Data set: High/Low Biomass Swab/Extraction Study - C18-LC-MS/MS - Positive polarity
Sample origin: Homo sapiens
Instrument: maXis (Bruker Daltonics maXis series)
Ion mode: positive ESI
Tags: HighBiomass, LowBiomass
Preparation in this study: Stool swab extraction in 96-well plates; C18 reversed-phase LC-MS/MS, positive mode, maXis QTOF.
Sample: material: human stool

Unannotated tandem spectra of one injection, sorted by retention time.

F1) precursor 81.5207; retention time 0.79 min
78.766 / 10
79.019 / 100

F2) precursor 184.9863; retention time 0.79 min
84.961 / 55
85.072 / 59
93.073 / 48
106.038 / 59
116.973 / 56
117.980 / 45
124.967 / 50
125.982 / 53
128.936 / 46
129.033 / 58
135.032 / 40
139.072 / 41
139.991 / 55
140.964 / 45
140.997 / 48
142.928 / 57
142.959 / 50
143.971 / 50
143.997 / 44
147.881 / 60
159.965 / 50
161.971 / 44
162.003 / 51
167.069 / 49
167.105 / 100
170.052 / 50
175.035 / 52
182.117 / 50

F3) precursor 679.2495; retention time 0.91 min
151.103 / 4
185.083 / 4
250.035 / 6
273.939 / 6
337.105 / 71
337.147 / 5
338.113 / 11
339.116 / 11
349.122 / 4
365.135 / 100
365.192 / 11
366.138 / 31
366.210 / 6
367.138 / 7
368.947 / 5
368.978 / 6
369.184 / 6
377.115 / 5
381.250 / 4
394.954 / 5
441.119 / 5
444.097 / 6
450.526 / 4
465.087 / 4
469.191 / 6
503.058 / 5
549.165 / 4
587.538 / 5

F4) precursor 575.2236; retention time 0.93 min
105.035 / 7
149.059 / 7
233.004 / 7
233.078 / 16
242.144 / 8
243.008 / 10
261.108 / 49
262.117 / 15
262.122 / 11
273.344 / 8
274.792 / 8
286.021 / 8
307.084 / 9
313.057 / 9
313.091 / 8
337.106 / 100
337.156 / 9
338.108 / 21
338.978 / 8
348.116 / 9
348.974 / 7
364.992 / 7
365.134 / 86
366.138 / 14
369.100 / 7
466.048 / 8
502.603 / 9
547.540 / 9

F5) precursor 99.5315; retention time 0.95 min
81.069 / 41
82.041 / 44
88.023 / 100
97.009 / 23
97.027 / 47

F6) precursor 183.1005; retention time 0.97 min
93.069 / 13
110.080 / 16
119.090 / 14
120.985 / 16
125.075 / 16
125.986 / 19
126.044 / 18
127.002 / 15
131.972 / 14
137.028 / 14
137.084 / 14
141.961 / 27
142.958 / 18
144.001 / 15
145.063 / 17
146.961 / 17
147.076 / 14
154.075 / 17
155.070 / 19
155.106 / 16
159.973 / 27
160.947 / 16
164.046 / 18
165.094 / 19
165.115 / 13
170.033 / 20
180.014 / 18
183.099 / 100

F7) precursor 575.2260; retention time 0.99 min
114.056 / 7
165.026 / 6
206.996 / 6
211.032 / 7
244.050 / 6
245.102 / 5
261.110 / 39
261.288 / 5
280.024 / 5
309.063 / 6
316.019 / 6
336.854 / 7
337.105 / 100
338.107 / 31
339.102 / 10
365.136 / 54
367.003 / 7
369.934 / 8
371.082 / 5
380.109 / 6
397.118 / 6
413.036 / 7
421.099 / 6
434.078 / 6
473.075 / 7
489.118 / 5
491.143 / 6
540.215 / 6

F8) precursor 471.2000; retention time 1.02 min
139.039 / 16
147.033 / 17
157.076 / 11
169.052 / 16
169.093 / 11
204.953 / 12
233.073 / 22
241.075 / 13
261.112 / 74
262.019 / 15
289.018 / 12
294.134 / 16
300.990 / 11
304.154 / 13
312.045 / 19
315.079 / 11
324.197 / 11
331.075 / 13
337.104 / 100
337.145 / 13
338.105 / 31
349.152 / 15
351.105 / 13
355.219 / 12
373.917 / 11
398.951 / 11
412.910 / 11
430.337 / 12

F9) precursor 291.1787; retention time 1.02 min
79.055 / 14
83.010 / 13
105.033 / 12
106.052 / 10
123.045 / 11
147.038 / 14
153.048 / 16
157.084 / 100
158.091 / 17
165.059 / 11
165.092 / 9
168.107 / 13
170.067 / 9
171.103 / 13
173.041 / 10
177.036 / 9
181.128 / 14
191.879 / 11
192.067 / 13
205.045 / 13
208.068 / 9
228.988 / 9
233.158 / 12
237.012 / 13
238.796 / 9
247.018 / 9
267.993 / 14
275.109 / 16

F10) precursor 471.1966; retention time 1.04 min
105.031 / 11
112.988 / 11
157.086 / 9
161.993 / 14
165.056 / 11
213.067 / 10
229.072 / 10
248.917 / 11
261.070 / 10
261.110 / 53
262.110 / 9
267.153 / 9
291.094 / 9
296.930 / 12
297.053 / 11
306.106 / 10
306.364 / 13
312.150 / 13
313.207 / 10
327.024 / 10
335.859 / 11
337.105 / 100
338.109 / 29
339.113 / 11
349.115 / 15
357.148 / 11
366.081 / 11
471.199 / 11

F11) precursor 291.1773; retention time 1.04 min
113.062 / 11
113.092 / 8
121.103 / 8
125.024 / 10
125.095 / 17
132.102 / 8
139.040 / 32
147.041 / 8
157.083 / 100
158.086 / 10
165.046 / 8
186.061 / 9
186.989 / 11
206.936 / 8
210.161 / 11
213.956 / 8
214.052 / 11
221.108 / 9
224.095 / 10
225.090 / 10
229.045 / 9
231.008 / 8
255.144 / 9
258.065 / 10
267.988 / 17
269.042 / 9
270.193 / 9
271.107 / 10

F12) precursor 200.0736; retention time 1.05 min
75.040 / 21
85.015 / 22
91.054 / 100
105.037 / 26
109.068 / 44
111.084 / 20
112.954 / 18
119.068 / 30
119.089 / 27
125.009 / 26
127.071 / 20
128.947 / 22
130.971 / 25
141.058 / 21
151.047 / 28
155.017 / 45
156.019 / 26
158.958 / 21
159.101 / 24
163.111 / 32
170.101 / 26
173.090 / 25
181.083 / 36
181.131 / 21
183.028 / 19
195.032 / 21
195.060 / 25
200.074 / 49

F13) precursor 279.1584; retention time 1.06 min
123.086 / 26
125.097 / 39
137.021 / 20
146.118 / 19
147.033 / 22
149.023 / 100
151.111 / 18
155.039 / 18
174.056 / 20
188.010 / 26
189.051 / 22
191.054 / 34
199.065 / 18
202.086 / 23
209.067 / 32
213.079 / 22
216.061 / 19
219.054 / 38
219.179 / 20
220.060 / 29
235.035 / 18
237.063 / 26
239.033 / 23
247.004 / 19
257.988 / 21
260.104 / 19
263.129 / 23
279.156 / 20

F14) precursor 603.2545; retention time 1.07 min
164.074 / 12
181.059 / 11
185.015 / 14
186.989 / 13
198.073 / 12
221.040 / 12
241.069 / 11
248.798 / 10
261.110 / 43
261.156 / 11
262.115 / 30
267.014 / 9
299.072 / 11
323.113 / 9
327.077 / 11
361.100 / 15
365.136 / 100
366.139 / 47
367.148 / 20
395.096 / 14
409.057 / 10
458.329 / 11
467.105 / 13
469.101 / 11
470.135 / 10
472.418 / 10
508.997 / 10
525.952 / 11

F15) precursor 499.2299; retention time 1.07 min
97.029 / 18
105.033 / 13
163.075 / 11
186.088 / 13
197.103 / 18
217.035 / 15
229.075 / 12
244.041 / 18
261.110 / 100
262.115 / 19
263.126 / 12
265.149 / 19
284.933 / 11
286.183 / 15
291.151 / 12
293.177 / 11
308.990 / 16
311.686 / 14
319.119 / 11
330.047 / 11
332.124 / 11
337.105 / 24
338.106 / 18
365.135 / 72
366.142 / 18
366.184 / 13
369.100 / 14
461.100 / 11

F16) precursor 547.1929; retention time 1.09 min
132.079 / 7
133.029 / 7
141.018 / 7
161.038 / 7
182.071 / 7
188.071 / 14
199.067 / 10
206.105 / 7
215.060 / 8
233.075 / 8
234.079 / 13
304.942 / 7
306.169 / 8
307.147 / 7
337.105 / 100
338.110 / 13
355.069 / 8
366.093 / 7
377.061 / 7
381.095 / 7
401.074 / 7
413.165 / 9
416.064 / 9
448.091 / 9
449.186 / 8
466.019 / 7
482.126 / 11
526.988 / 7

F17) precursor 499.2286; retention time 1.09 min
137.058 / 16
157.088 / 15
189.124 / 16
193.206 / 15
213.062 / 13
247.039 / 19
261.111 / 100
262.112 / 45
262.166 / 16
295.093 / 21
296.095 / 13
323.045 / 14
329.181 / 16
329.993 / 14
334.974 / 17
337.104 / 60
337.168 / 15
338.107 / 13
340.069 / 13
365.137 / 87
374.056 / 18
388.113 / 21
388.140 / 16
391.072 / 15
430.148 / 15
434.020 / 15
441.103 / 16
469.084 / 14

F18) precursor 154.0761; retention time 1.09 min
81.071 / 74
90.061 / 61
93.034 / 100
95.091 / 77
105.035 / 60
108.143 / 35
108.986 / 60
109.098 / 68
111.044 / 30
111.061 / 77
112.065 / 51
113.096 / 59
113.946 / 72
115.043 / 90
131.060 / 60
136.110 / 41
137.028 / 89
137.098 / 59
138.024 / 39
144.047 / 71
145.018 / 71

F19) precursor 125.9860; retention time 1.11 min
84.961 / 86
97.951 / 100
97.991 / 57
102.971 / 68
109.063 / 86
110.034 / 51
114.096 / 62
116.968 / 58

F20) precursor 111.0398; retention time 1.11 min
79.018 / 53
87.005 / 100
96.007 / 50
97.029 / 56
97.084 / 8
99.012 / 54
111.043 / 52

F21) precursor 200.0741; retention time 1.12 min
91.054 / 40
99.045 / 77
109.106 / 43
119.064 / 44
121.066 / 64
123.042 / 38
128.114 / 37
139.072 / 36
141.089 / 51
145.041 / 37
145.108 / 70
149.021 / 38
153.051 / 53
155.019 / 100
157.053 / 39
159.136 / 44
159.968 / 50
160.012 / 44
165.128 / 38
176.894 / 38
177.092 / 38
177.982 / 44
179.050 / 56
181.082 / 54
182.097 / 39
188.057 / 48
190.099 / 40
200.073 / 71

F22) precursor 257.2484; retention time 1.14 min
105.034 / 43
106.054 / 29
125.091 / 38
127.118 / 34
133.091 / 42
143.049 / 58
143.106 / 50
150.130 / 37
157.081 / 42
163.076 / 100
164.078 / 36
166.082 / 35
179.148 / 35
191.057 / 45
196.908 / 34
199.101 / 41
200.239 / 38
226.186 / 30
233.037 / 43
233.155 / 47
235.020 / 33
235.096 / 41
239.123 / 49
239.148 / 47
242.138 / 29
248.094 / 38
255.100 / 39
257.251 / 96

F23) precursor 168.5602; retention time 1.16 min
81.067 / 61
93.069 / 64
99.041 / 73
100.993 / 48
105.035 / 100
106.039 / 52
107.097 / 84
108.031 / 48
109.063 / 41
110.005 / 45
116.983 / 59
122.996 / 44
126.011 / 61
127.987 / 42
133.978 / 52
137.026 / 65
139.058 / 50
139.984 / 54
143.999 / 47
146.961 / 59
148.042 / 59
149.968 / 48
150.964 / 42
151.101 / 65
151.994 / 52
153.028 / 64
154.028 / 42
157.051 / 54

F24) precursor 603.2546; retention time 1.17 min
140.047 / 8
157.078 / 7
161.000 / 8
173.111 / 10
190.102 / 8
256.082 / 8
258.090 / 7
261.110 / 21
264.121 / 8
275.115 / 9
291.189 / 9
306.169 / 10
325.917 / 8
330.918 / 9
365.138 / 100
366.142 / 14
401.999 / 9
409.075 / 8
415.062 / 8
433.109 / 8
444.068 / 8
450.126 / 7
466.087 / 9
482.278 / 8
498.143 / 9
557.044 / 8
580.526 / 8
582.148 / 8

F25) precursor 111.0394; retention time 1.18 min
78.000 / 53
87.001 / 59
88.022 / 62
96.009 / 65
97.030 / 100
97.111 / 24
99.013 / 61
99.993 / 20
100.030 / 74
101.035 / 30
101.880 / 13

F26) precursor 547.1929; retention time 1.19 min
188.070 / 15
191.070 / 14
205.094 / 20
235.087 / 13
237.033 / 13
237.070 / 13
259.066 / 13
264.935 / 12
267.154 / 11
280.061 / 12
288.089 / 11
294.035 / 11
301.038 / 11
312.059 / 12
337.048 / 11
337.106 / 100
337.168 / 12
338.106 / 38
338.162 / 14
351.992 / 11
365.135 / 21
378.166 / 12
379.029 / 12
409.085 / 11
416.066 / 12
425.263 / 11
444.072 / 11
487.146 / 11

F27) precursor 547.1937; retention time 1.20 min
157.088 / 13
188.075 / 25
189.023 / 12
189.075 / 20
199.065 / 13
205.099 / 19
221.034 / 13
233.078 / 22
246.926 / 13
261.114 / 12
271.012 / 12
275.003 / 12
286.024 / 17
291.036 / 15
315.016 / 13
337.105 / 100
338.104 / 37
339.044 / 13
344.063 / 12
345.159 / 12
351.105 / 14
365.138 / 23
409.137 / 13
451.088 / 13
468.997 / 15
488.116 / 15
527.006 / 18
533.526 / 13

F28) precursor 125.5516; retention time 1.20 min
81.008 / 75
84.960 / 100
88.026 / 69
97.991 / 54
102.971 / 31
103.025 / 54
108.994 / 32
111.006 / 16
111.025 / 31
111.995 / 54
115.007 / 32
120.061 / 57

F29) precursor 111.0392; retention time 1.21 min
84.960 / 100
87.001 / 48
88.020 / 50

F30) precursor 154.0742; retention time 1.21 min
80.949 / 7
91.053 / 16
94.960 / 20
96.034 / 26
105.040 / 24
105.047 / 28
109.102 / 18
109.137 / 15
114.041 / 21
116.011 / 20
118.998 / 20
121.048 / 17
126.071 / 25
130.982 / 20
131.974 / 20
132.036 / 25
134.939 / 19
135.013 / 3
136.110 / 25
137.105 / 33
142.078 / 20
142.953 / 20
145.017 / 17
154.074 / 100

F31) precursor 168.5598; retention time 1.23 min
80.946 / 47
98.062 / 37
98.952 / 41
99.045 / 37
102.025 / 38
105.032 / 71
109.063 / 48
125.980 / 44
126.968 / 36
127.028 / 62
132.047 / 45
133.015 / 43
135.913 / 53
139.981 / 100
141.052 / 45
144.965 / 36
148.042 / 38
149.060 / 43
149.964 / 58
150.030 / 47
150.072 / 43
150.999 / 43
151.092 / 50
153.033 / 48
157.053 / 56
158.057 / 47
159.078 / 53
167.047 / 45

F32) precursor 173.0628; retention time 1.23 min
81.073 / 62
84.960 / 93
87.046 / 82
93.074 / 71
109.058 / 82
109.103 / 87
110.011 / 69
111.010 / 100
111.040 / 75
111.073 / 65
112.111 / 78
114.097 / 88
115.892 / 48
137.093 / 70
137.128 / 60
138.026 / 73
140.016 / 84
142.014 / 92
146.997 / 69
147.028 / 87
150.011 / 51
154.073 / 84
155.109 / 86
156.011 / 65
158.012 / 78
161.065 / 79
163.032 / 77
163.967 / 58

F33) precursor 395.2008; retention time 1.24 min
89.056 / 16
136.025 / 20
154.985 / 17
157.078 / 20
171.119 / 21
189.070 / 16
194.976 / 16
206.102 / 16
242.154 / 19
245.090 / 20
261.109 / 100
262.115 / 36
263.988 / 16
269.009 / 16
273.956 / 16
289.120 / 20
291.070 / 24
297.047 / 16
302.109 / 19
306.991 / 19
311.164 / 19
331.128 / 16
338.115 / 18
355.077 / 18
359.376 / 17
377.142 / 19
377.320 / 18
393.212 / 21

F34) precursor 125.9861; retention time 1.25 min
84.958 / 100
97.007 / 41
99.080 / 26
102.975 / 33
107.029 / 40
107.089 / 34
115.042 / 44
117.048 / 25

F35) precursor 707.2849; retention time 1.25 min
137.131 / 13
187.978 / 12
195.107 / 13
231.059 / 12
261.108 / 9
306.980 / 12
307.109 / 10
337.106 / 9
341.002 / 10
353.023 / 9
365.136 / 100
366.143 / 22
366.177 / 10
367.079 / 9
367.144 / 13
376.031 / 14
424.079 / 10
426.396 / 15
427.102 / 10
459.991 / 9
460.072 / 11
485.088 / 12
535.080 / 9
596.469 / 10
616.119 / 9
621.713 / 9
633.027 / 9
649.141 / 11

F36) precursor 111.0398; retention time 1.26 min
83.047 / 33
88.025 / 100
89.038 / 35
93.033 / 41
97.031 / 78
99.012 / 61
100.032 / 56
100.993 / 15
102.037 / 47

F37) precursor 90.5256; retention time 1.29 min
79.017 / 45
79.100 / 16
88.023 / 100

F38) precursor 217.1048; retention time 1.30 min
95.082 / 17
97.989 / 20
101.991 / 22
105.034 / 27
112.990 / 20
125.984 / 20
142.987 / 21
143.985 / 21
155.076 / 24
155.111 / 21
158.092 / 23
160.108 / 18
165.071 / 20
174.937 / 41
176.059 / 30
181.120 / 30
183.106 / 23
186.973 / 22
187.080 / 28
191.059 / 35
193.007 / 22
195.047 / 24
197.069 / 25
204.051 / 29
207.062 / 18
209.075 / 23
214.864 / 29
217.104 / 100

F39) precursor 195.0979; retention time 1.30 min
89.056 / 36
105.033 / 44
113.009 / 43
125.055 / 42
127.040 / 42
133.054 / 60
133.100 / 37
135.100 / 100
135.119 / 24
136.071 / 25
151.035 / 41
151.069 / 37
151.099 / 40
153.033 / 52
153.947 / 43
161.015 / 33
167.088 / 56
167.973 / 20
170.970 / 37
175.079 / 45
176.978 / 33
177.097 / 57
181.051 / 25
182.087 / 45
182.114 / 48
183.092 / 39
184.062 / 43
190.993 / 62

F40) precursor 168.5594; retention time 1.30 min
80.947 / 43
91.056 / 42
95.088 / 42
99.035 / 72
105.072 / 47
105.956 / 56
108.950 / 50
110.010 / 100
113.020 / 56
115.054 / 44
122.008 / 47
124.048 / 50
125.048 / 47
126.953 / 70
127.102 / 49
132.949 / 67
137.026 / 59
139.985 / 50
140.030 / 51
141.999 / 56
144.967 / 51
145.046 / 50
149.968 / 76
151.074 / 56
152.100 / 55
157.061 / 61
164.044 / 44
167.047 / 81

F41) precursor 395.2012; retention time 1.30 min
89.060 / 11
168.982 / 11
169.003 / 10
173.051 / 20
195.123 / 10
207.142 / 11
225.039 / 11
226.117 / 11
230.147 / 10
233.079 / 21
234.079 / 11
236.045 / 13
239.085 / 11
240.080 / 10
252.032 / 9
253.113 / 11
261.073 / 13
261.111 / 100
262.118 / 12
273.094 / 9
274.064 / 11
289.133 / 10
328.189 / 14
333.131 / 10
335.072 / 9
335.658 / 12
339.142 / 12
368.863 / 11

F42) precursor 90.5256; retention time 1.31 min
79.016 / 100
88.022 / 67

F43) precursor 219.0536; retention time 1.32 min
105.033 / 62
123.080 / 37
129.019 / 40
142.077 / 55
143.994 / 44
144.109 / 37
147.032 / 42
153.048 / 35
157.053 / 34
158.079 / 47
173.049 / 37
178.996 / 35
179.039 / 52
183.135 / 34
187.038 / 42
189.056 / 45
189.094 / 37
191.061 / 55
194.949 / 44
195.054 / 35
196.135 / 38
197.044 / 42
201.106 / 36
209.064 / 58
210.093 / 81
214.955 / 37
215.029 / 52
219.054 / 100

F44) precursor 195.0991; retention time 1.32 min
89.059 / 42
106.034 / 32
107.084 / 48
117.089 / 26
123.045 / 26
126.959 / 14
129.021 / 45
133.054 / 16
135.105 / 100
136.075 / 28
149.072 / 34
151.811 / 13
151.867 / 22
153.989 / 22
160.997 / 51
163.070 / 33
164.036 / 8
166.073 / 43
166.136 / 21
167.078 / 36
169.034 / 39
170.968 / 26
177.108 / 28
192.075 / 40

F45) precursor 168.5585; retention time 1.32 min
84.960 / 22
101.997 / 38
105.027 / 51
106.036 / 27
109.938 / 29
119.033 / 31
123.115 / 25
125.077 / 26
126.950 / 30
128.018 / 42
130.980 / 34
133.018 / 32
137.040 / 26
138.091 / 18
139.983 / 27
141.124 / 41
141.978 / 25
144.960 / 30
147.071 / 6
149.965 / 100
150.968 / 54
151.033 / 24
151.072 / 21
154.023 / 32
157.195 / 18
157.842 / 18
158.081 / 14
166.059 / 40

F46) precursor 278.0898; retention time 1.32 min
97.062 / 23
105.035 / 30
147.033 / 27
149.023 / 100
153.018 / 27
161.911 / 26
167.080 / 24
183.071 / 28
191.056 / 23
196.108 / 31
205.086 / 22
207.022 / 22
210.916 / 34
212.035 / 32
218.097 / 28
219.053 / 46
220.064 / 24
229.177 / 26
237.062 / 46
239.039 / 23
251.058 / 35
258.036 / 28
259.062 / 29
259.113 / 23
262.726 / 24
265.058 / 23
267.072 / 26
276.036 / 25

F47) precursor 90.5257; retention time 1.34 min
79.017 / 59
86.999 / 11
88.022 / 100
88.670 / 10

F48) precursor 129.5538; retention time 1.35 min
83.050 / 81
83.085 / 73
89.940 / 51
111.046 / 79
113.058 / 63
117.035 / 95
118.063 / 100
126.038 / 83
126.058 / 96

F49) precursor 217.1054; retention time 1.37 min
87.953 / 36
105.037 / 31
118.089 / 41
119.085 / 32
125.093 / 34
127.071 / 31
129.026 / 49
147.034 / 31
157.081 / 43
158.083 / 38
159.098 / 34
160.997 / 33
172.093 / 31
180.946 / 33
183.146 / 31
184.078 / 40
184.105 / 32
193.995 / 35
194.943 / 39
195.048 / 63
197.070 / 39
198.127 / 29
200.963 / 35
204.055 / 30
207.062 / 41
209.072 / 30
215.083 / 34
217.107 / 100

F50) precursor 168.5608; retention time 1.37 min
87.027 / 70
95.047 / 40
105.035 / 50
110.013 / 47
110.074 / 37
115.048 / 44
122.107 / 65
123.968 / 45
125.060 / 45
125.086 / 65
126.952 / 51
128.016 / 51
133.025 / 48
136.947 / 59
136.975 / 51
140.030 / 48
141.055 / 100
144.001 / 45
144.963 / 44
145.065 / 54
146.027 / 38
149.962 / 46
150.062 / 42
151.096 / 41
155.049 / 51
156.039 / 52
157.051 / 90
160.070 / 59

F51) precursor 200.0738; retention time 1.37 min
84.958 / 48
91.056 / 67
92.074 / 57
106.036 / 60
115.980 / 100
127.006 / 58
127.053 / 70
127.078 / 49
132.981 / 47
139.075 / 54
155.016 / 93
155.074 / 62
157.056 / 59
157.999 / 52
158.059 / 76
162.933 / 51
165.059 / 46
165.087 / 60
171.100 / 66
176.978 / 58
177.977 / 83
181.086 / 62
181.124 / 67
183.106 / 66
183.141 / 48
189.133 / 70
191.040 / 69
200.077 / 66
